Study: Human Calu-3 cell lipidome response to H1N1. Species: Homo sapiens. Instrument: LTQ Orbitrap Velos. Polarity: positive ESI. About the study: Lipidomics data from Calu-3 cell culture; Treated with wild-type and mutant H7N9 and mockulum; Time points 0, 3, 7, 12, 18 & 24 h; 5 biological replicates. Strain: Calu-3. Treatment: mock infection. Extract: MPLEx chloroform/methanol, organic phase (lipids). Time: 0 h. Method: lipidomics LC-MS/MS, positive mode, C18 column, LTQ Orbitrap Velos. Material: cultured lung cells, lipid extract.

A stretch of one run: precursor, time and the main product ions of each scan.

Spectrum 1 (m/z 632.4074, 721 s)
572.242 999
614.365 867
586.271 289
560.364 208
615.363 200
427.074 189
617.362 151
589.432 146
618.330 122
530.085 106

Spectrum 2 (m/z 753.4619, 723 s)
267.112 999
735.363 281
736.497 260
655.609 236
211.082 92
693.389 84
487.273 52
531.251 40
509.292 35
695.359 30

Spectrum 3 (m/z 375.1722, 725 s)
319.109 999
375.171 574
263.046 468

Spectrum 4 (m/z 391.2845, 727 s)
336.166 999
195.121 506
279.143 201
271.188 165
374.158 163
373.359 109
350.072 99
381.067 90
248.195 56
132.940 51

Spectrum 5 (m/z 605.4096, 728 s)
547.331 999
265.204 203
546.344 142
549.318 124
267.307 111
545.196 111
562.349 109
247.221 99
588.378 95
587.261 74

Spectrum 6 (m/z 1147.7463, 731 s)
1147.755 999
1091.524 584
1110.892 375
1130.200 350
1113.648 337
1119.047 330
1103.113 293
1101.702 242
1089.084 224
1145.202 212

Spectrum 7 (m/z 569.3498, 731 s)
511.284 999
510.283 178
554.158 136
375.157 135
263.045 82
251.048 64
106.888 62
255.743 61
299.374 57
352.665 57

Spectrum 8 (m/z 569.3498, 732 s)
511.370 999
560.555 528
551.274 472
510.399 249
513.266 191
552.357 151
509.300 129
527.206 92
506.528 75
497.745 62

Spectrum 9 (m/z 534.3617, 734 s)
433.240 999
489.302 892
474.870 745
377.177 457
534.361 398
432.237 378
376.175 365
492.881 247
475.873 223
347.922 178

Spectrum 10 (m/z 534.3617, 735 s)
489.318 999
488.285 183
433.308 157
432.273 86
517.242 85
489.943 50
516.333 48
473.821 46
525.631 28
194.960 21

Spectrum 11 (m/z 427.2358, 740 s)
269.127 999
287.177 217
129.066 120
409.334 77
110.998 42
410.378 41
141.129 16
315.227 15
251.225 14
395.209 13

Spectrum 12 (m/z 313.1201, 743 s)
215.052 999
295.151 281
256.981 218
193.094 139
207.016 122
187.129 121
183.130 111
159.071 110
205.117 70
235.088 66

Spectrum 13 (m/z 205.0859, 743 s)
203.085 999
149.132 682
162.929 550
121.101 527
187.923 524
190.076 520
135.116 469
187.112 349
163.004 321

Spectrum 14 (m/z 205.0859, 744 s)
149.054 999
146.977 611
164.044 439
187.059 425
188.065 205
177.152 200
133.096 162
151.922 123
163.029 114
202.102 102

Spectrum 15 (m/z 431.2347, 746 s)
98.984 999
208.953 407
210.950 208
375.171 168
320.919 72
319.109 51
318.923 42
413.076 19
105.033 13
172.977 13

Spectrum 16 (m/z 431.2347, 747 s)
320.886 999
375.150 883
318.904 495
208.916 117
210.949 48
413.222 36
319.957 20
343.046 18
371.183 15
311.253 14

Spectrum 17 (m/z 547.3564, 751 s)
530.396 999
487.201 261
529.448 205
538.327 189
539.036 96
489.167 57
502.313 51
427.315 47
516.848 30
505.190 29

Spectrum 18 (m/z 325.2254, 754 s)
205.036 999
307.158 849
247.145 150
219.149 132
229.178 129
221.034 122
289.198 90
233.199 79
265.150 69
105.100 68

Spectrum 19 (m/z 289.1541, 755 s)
289.157 999
211.108 855
271.237 340
233.168 135
228.242 108
272.198 85
89.084 73
197.097 51
193.069 47
243.222 40

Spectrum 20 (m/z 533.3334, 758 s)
376.175 999
432.237 570
375.171 534
474.871 307
288.908 147
195.002 133
488.300 130
453.202 111
431.232 103
300.911 102

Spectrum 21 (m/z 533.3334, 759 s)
488.343 999
516.498 382
432.239 205
487.389 98
431.334 69
515.321 69
267.201 51
524.843 50
413.216 32
474.982 29

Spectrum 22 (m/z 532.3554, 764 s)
487.256 999
515.348 527
431.227 214
487.951 32
514.130 18
403.243 17
375.194 13
473.201 11

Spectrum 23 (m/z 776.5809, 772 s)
591.585 999
759.520 824
507.271 241
718.932 204
717.296 192
758.269 137
543.270 126
592.246 126
632.328 121
732.413 119

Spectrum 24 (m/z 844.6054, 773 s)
659.690 999
826.461 212
827.496 109
757.514 62
809.895 55
325.294 53
591.442 38
830.470 35
584.303 32
798.175 32

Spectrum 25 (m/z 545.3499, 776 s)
527.396 999
528.315 770
485.327 543
536.525 361
501.366 230
441.278 193
499.603 177
370.186 177
508.949 172
461.086 166

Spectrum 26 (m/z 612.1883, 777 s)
357.067 999
279.115 711
355.070 695
539.097 384
356.070 344
285.009 326
223.051 313
221.084 291
149.045 277
595.160 268

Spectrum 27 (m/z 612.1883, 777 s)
595.171 999
356.996 177
556.200 87
356.121 81
355.041 80
594.116 48
373.135 24
371.210 20
555.269 18
221.916 17

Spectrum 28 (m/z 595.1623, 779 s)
539.094 999
335.150 377
565.180 345
457.319 210
415.286 179
483.094 154
279.081 118
271.212 101
566.189 100
388.978 94

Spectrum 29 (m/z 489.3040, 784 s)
433.216 999
432.254 267
377.181 103
472.290 92
471.218 50
376.154 47
431.333 28
369.135 22
375.300 15
353.204 14

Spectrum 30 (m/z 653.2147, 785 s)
635.389 999
593.170 781
636.357 724
355.184 482
597.288 457
609.291 209
512.278 186
641.723 178
621.378 172
623.041 167
